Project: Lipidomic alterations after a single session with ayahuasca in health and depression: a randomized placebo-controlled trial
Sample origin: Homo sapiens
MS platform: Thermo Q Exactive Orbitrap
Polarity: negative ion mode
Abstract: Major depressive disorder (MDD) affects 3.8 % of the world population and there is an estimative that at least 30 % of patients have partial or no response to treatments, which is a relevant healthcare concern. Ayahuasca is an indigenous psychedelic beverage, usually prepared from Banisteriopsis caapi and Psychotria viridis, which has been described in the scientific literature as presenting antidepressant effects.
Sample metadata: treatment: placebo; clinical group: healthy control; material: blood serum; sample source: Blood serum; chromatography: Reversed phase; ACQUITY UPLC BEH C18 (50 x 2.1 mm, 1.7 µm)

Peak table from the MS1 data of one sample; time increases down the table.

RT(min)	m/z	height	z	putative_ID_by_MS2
0.17	252.9147	8.0e5	-
0.17	270.9255	6.6e5	-
0.17	426.8795	5.7e5	1
0.18	348.9024	1.2e6	-
0.18	133.0142	8.7e5	-	C4H5O5-
0.18	147.0298	6.3e5	-	C5H7O5-
0.20	134.8651	5.3e5	-
0.26	288.9155	5.8e5	-
0.27	194.9058	1.1e6	-
0.32	442.8664	2.2e6	-
0.32	448.8459	5.8e5	-
0.38	330.9557	5.0e5	-
0.39	346.8785	2.2e6	1
0.39	412.8738	1.2e6	-
0.39	328.9588	1.1e6	-
0.39	414.8708	5.6e5	-
0.40	424.8560	6.8e5	-
0.40	520.8435	5.5e5	-
0.40	550.7689	5.0e5	1
0.44	235.9535	3.2e6	-
0.47	315.9273	8.6e5	-
0.48	469.8853	9.2e5	-
0.49	313.9309	8.5e6	-
0.49	391.9082	3.2e6	1
0.49	314.9295	1.5e6	1
0.49	295.9202	6.2e5	-
0.50	373.8974	6.8e5	-
0.55	434.8610	5.0e5	1
0.59	380.0325	9.0e5	1
0.60	355.9777	9.4e5	-
0.60	278.0006	4.7e5	-
0.61	468.2815	1.6e6	1
0.62	137.0275	4.9e5	-
0.67	374.8945	7.2e5	-
0.70	146.9659	1.2e7	-
0.70	167.9317	2.4e6	-
0.70	169.9287	8.4e5	-
0.71	119.9470	1.4e6	-
0.72	442.8662	8.0e5	-
0.72	365.8885	6.4e5	-
